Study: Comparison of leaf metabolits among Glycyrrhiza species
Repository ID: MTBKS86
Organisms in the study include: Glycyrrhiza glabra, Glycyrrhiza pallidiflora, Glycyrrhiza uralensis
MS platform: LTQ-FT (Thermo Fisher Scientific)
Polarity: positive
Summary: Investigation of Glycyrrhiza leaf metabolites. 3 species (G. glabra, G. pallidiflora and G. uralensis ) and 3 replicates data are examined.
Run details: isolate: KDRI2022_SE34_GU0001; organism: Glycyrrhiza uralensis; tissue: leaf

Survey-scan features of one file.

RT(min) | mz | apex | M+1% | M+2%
41.20 | 376.038 | 2.3e5 | - | -
41.20 | 269.081 | 1.6e5 | 18 | -
41.25 | 373.128 | 4.4e5 | - | -
41.25 | 381.206 | 1.1e5 | 23 | -
41.28 | 399.217 | 4.1e5 | 26 | -
41.28 | 941.474 | 1.3e5 | 49 | 15
41.28 | 416.244 | 1.3e5 | 28 | -
41.31 | 235.181 | 1.5e5 | - | -
41.38 | 378.037 | 1.7e5 | - | -
41.42 | 1069.560 | 4.5e5 | 57 | 21
41.44 | 376.038 | 1.6e5 | - | -
41.44 | 1091.542 | 1.2e5 | 57 | 21
41.46 | 358.137 | 8.8e5 | 13 | -
41.46 | 357.125 | 6.3e5 | 16 | -
41.46 | 357.130 | 5.3e5 | - | -
41.46 | 357.138 | 3.5e5 | - | -
41.53 | 357.133 | 4.8e6 | 17 | -
41.57 | 385.129 | 3.5e5 | 20 | -
41.57 | 774.466 | 1.2e5 | - | -
41.60 | 952.514 | 1.2e5 | 45 | 13
41.62 | 371.113 | 1.1e5 | - | -
41.64 | 376.039 | 1.9e5 | 20 | -
41.64 | 594.280 | 1.8e5 | - | -
41.66 | 399.217 | 2.0e5 | 27 | -
41.66 | 235.181 | 1.7e5 | - | -
41.69 | 385.130 | 1.3e5 | - | -
41.73 | 399.217 | 5.7e5 | 27 | 3
41.73 | 814.455 | 1.9e5 | 59 | 13
41.73 | 1124.685 | 1.1e5 | - | -
41.76 | 383.222 | 9.7e5 | 24 | 3
41.76 | 416.244 | 2.6e5 | 23 | -
41.76 | 315.159 | 2.2e5 | 23 | -
41.76 | 259.097 | 1.0e5 | 18 | -
41.78 | 383.212 | 1.3e5 | 21 | -
41.82 | 779.422 | 2.0e5 | 45 | 10
41.82 | 259.097 | 9.9e4 | 19 | -
41.85 | 593.277 | 5.6e5 | 37 | 5
41.85 | 376.039 | 2.6e5 | 16 | 90
41.92 | 379.190 | 2.9e5 | - | -
41.99 | 790.461 | 4.2e5 | 47 | 9
41.99 | 795.417 | 4.0e5 | 43 | 9
41.99 | 376.039 | 2.1e5 | - | -
42.06 | 1039.552 | 1.9e5 | 60 | 21
42.09 | 378.036 | 2.0e5 | 14 | -
42.09 | 659.366 | 1.6e5 | 31 | -
42.13 | 694.403 | 7.7e5 | 36 | 7
42.13 | 699.358 | 6.2e5 | 29 | 6
42.13 | 677.376 | 5.2e5 | 39 | 6
42.13 | 235.181 | 1.6e5 | - | -
42.16 | 1123.682 | 1.7e5 | - | -
42.28 | 399.217 | 3.3e5 | 26 | 3
42.35 | 806.456 | 3.2e5 | 44 | 9
42.35 | 811.410 | 2.6e5 | 41 | 9
42.48 | 937.482 | 2.9e5 | 61 | 17
42.48 | 378.035 | 1.8e5 | 17 | -
42.54 | 355.118 | 1.7e5 | 22 | -
42.54 | 235.181 | 1.4e5 | 19 | -
42.59 | 399.217 | 2.3e5 | - | -
42.63 | 357.133 | 3.8e6 | 19 | 2
42.63 | 378.036 | 1.7e5 | - | -
42.65 | 416.244 | 1.6e5 | 20 | -
42.68 | 383.220 | 4.4e6 | 40 | 4
42.68 | 327.159 | 1.9e5 | - | -
42.70 | 259.097 | 4.5e5 | 15 | -
42.72 | 383.222 | 9.6e6 | 19 | 2
42.72 | 357.135 | 7.0e5 | - | -
42.72 | 327.160 | 3.4e5 | 23 | -
42.72 | 384.222 | 1.9e5 | 27 | 8
42.72 | 782.466 | 1.8e5 | 54 | 13
42.72 | 315.160 | 1.8e5 | 18 | -
42.72 | 765.441 | 1.0e5 | 50 | -
42.74 | 259.097 | 4.4e5 | 16 | -
42.74 | 384.230 | 1.4e5 | 10 | 11
42.81 | 271.188 | 1.0e5 | 21 | -
42.85 | 371.113 | 1.9e6 | 19 | 2
42.85 | 271.188 | 1.3e5 | 17 | -
42.87 | 376.038 | 1.7e5 | - | -
42.87 | 593.276 | 1.1e5 | - | -
42.94 | 235.181 | 1.1e5 | - | -
42.96 | 357.131 | 3.9e5 | - | -
42.96 | 381.206 | 2.1e5 | 24 | -
42.98 | 378.035 | 1.5e5 | - | -
43.00 | 371.113 | 3.3e5 | - | -
43.00 | 235.181 | 1.0e5 | - | -
43.03 | 341.138 | 9.6e5 | 26 | 3
43.03 | 357.138 | 1.1e5 | - | -
43.05 | 358.136 | 2.8e5 | 15 | -
43.05 | 341.131 | 1.7e5 | 14 | -
43.07 | 357.133 | 1.6e6 | 22 | 3
43.07 | 301.071 | 2.7e5 | 16 | -
43.07 | 357.125 | 2.3e5 | 15 | -
43.14 | 341.139 | 1.1e6 | - | -
43.14 | 376.038 | 1.5e5 | - | -
43.16 | 299.055 | 1.5e5 | - | -
43.22 | 355.118 | 1.8e6 | 23 | -
43.22 | 383.222 | 3.0e5 | 23 | -
43.25 | 299.055 | 3.2e5 | 20 | -
43.25 | 355.109 | 3.0e5 | 17 | -
43.29 | 371.113 | 1.3e6 | 21 | 2
43.29 | 371.103 | 1.8e5 | 18 | -
